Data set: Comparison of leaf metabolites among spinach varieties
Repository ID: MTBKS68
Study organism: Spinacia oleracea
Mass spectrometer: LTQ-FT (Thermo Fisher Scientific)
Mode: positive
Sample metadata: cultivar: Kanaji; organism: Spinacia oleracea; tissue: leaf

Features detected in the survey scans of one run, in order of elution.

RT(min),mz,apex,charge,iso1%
10.20,377.041,2.7e4,-,-
10.20,224.185,1.2e4,-,-
10.22,391.284,1.1e4,-,-
10.22,394.337,7.2e3,-,-
10.25,266.232,3.4e4,-,-
10.25,493.116,1.6e4,-,-
10.25,524.197,1.5e4,-,-
10.25,198.185,1.1e4,-,-
10.28,495.114,1.7e4,-,-
10.36,164.074,3.0e4,-,-
10.36,382.029,6.7e3,-,-
10.36,1103.696,4.9e3,-,-
10.41,195.088,7.8e3,-,-
10.41,380.039,3.7e3,-,-
10.44,173.128,1.8e4,-,-
10.44,612.207,1.2e4,-,-
10.47,182.081,2.6e4,-,-
10.47,224.185,8.9e3,-,-
10.47,168.065,5.3e3,-,-
10.52,223.107,1.9e4,-,-
10.55,223.108,2.0e4,-,-
10.55,294.264,1.1e4,-,-
10.55,182.082,4.7e3,-,-
10.58,249.206,1.7e4,-,-
10.61,173.128,3.8e4,-,-
10.61,380.032,3.5e4,-,-
10.61,377.041,2.3e4,-,-
10.61,391.284,1.8e4,-,-
10.61,188.019,5.4e3,-,-
10.63,236.184,1.7e4,-,-
10.63,726.358,1.3e4,-,-
10.66,553.260,5.4e3,-,-
10.69,173.128,4.2e4,-,-
10.74,307.082,4.3e4,-,-
10.77,132.102,6.9e3,-,-
10.80,173.128,4.5e4,-,-
10.80,236.183,1.4e4,-,-
10.80,380.300,1.2e4,-,-
10.80,198.185,1.1e4,-,-
10.80,382.029,6.9e3,-,-
10.80,380.036,4.8e3,-,-
10.83,818.410,7.7e3,-,-
10.83,753.065,7.1e3,-,-
10.86,266.232,3.4e4,-,-
10.86,377.041,2.4e4,-,-
10.86,607.264,7.3e3,-,-
10.89,307.584,2.6e4,-,-
10.89,182.081,1.6e4,-,-
10.89,308.081,1.2e4,-,-
10.89,224.185,1.0e4,-,-
10.96,132.102,1.3e4,-,-
10.96,1139.648,1.0e4,-,-
10.96,551.351,8.8e3,-,-
10.99,377.041,2.9e4,-,-
10.99,810.898,1.2e4,-,-
11.05,380.032,3.5e4,-,-
11.05,236.184,1.7e4,-,-
11.05,304.640,9.4e3,-,-
11.08,223.108,1.2e4,-,-
11.08,132.102,9.5e3,-,-
11.11,308.091,1.0e4,-,-
11.11,610.263,5.3e3,-,-
11.19,266.232,3.0e4,-,-
11.19,540.946,2.2e4,-,-
11.19,195.087,6.5e3,-,-
11.19,188.019,4.7e3,-,-
11.22,1119.723,1.6e4,-,-
11.25,308.091,9.7e3,-,-
11.25,553.596,6.2e3,-,-
11.28,173.128,4.6e4,-,-
11.28,224.185,9.3e3,-,-
11.28,235.183,5.7e3,-,-
11.31,1118.719,2.3e4,-,-
11.42,818.411,6.5e3,-,-
11.45,236.184,1.8e4,-,-
11.45,469.353,1.6e4,1,48
11.45,391.284,1.3e4,-,-
11.48,380.032,4.7e4,-,-
11.48,379.038,2.2e4,-,-
11.48,612.207,2.2e4,1,33
11.48,224.185,1.2e4,-,-
11.48,204.086,8.6e3,-,-
11.51,188.019,8.1e3,-,-
11.51,143.118,7.6e3,-,-
11.54,377.041,3.0e4,-,-
11.54,610.210,1.5e4,-,-
11.54,1120.727,6.2e3,-,-
11.54,810.432,6.1e3,-,-
11.57,540.611,3.2e4,-,-
11.57,391.283,1.4e4,-,-
11.61,195.087,6.9e3,-,-
11.61,236.180,3.4e3,-,-
11.65,810.398,1.8e4,-,-
11.65,810.377,1.5e4,-,-
11.65,753.065,9.3e3,-,-
11.65,1140.654,7.1e3,-,-
11.74,236.184,1.7e4,-,-
11.74,811.399,1.1e4,-,-
11.74,143.118,1.1e4,-,-
11.80,132.102,4.7e4,-,-
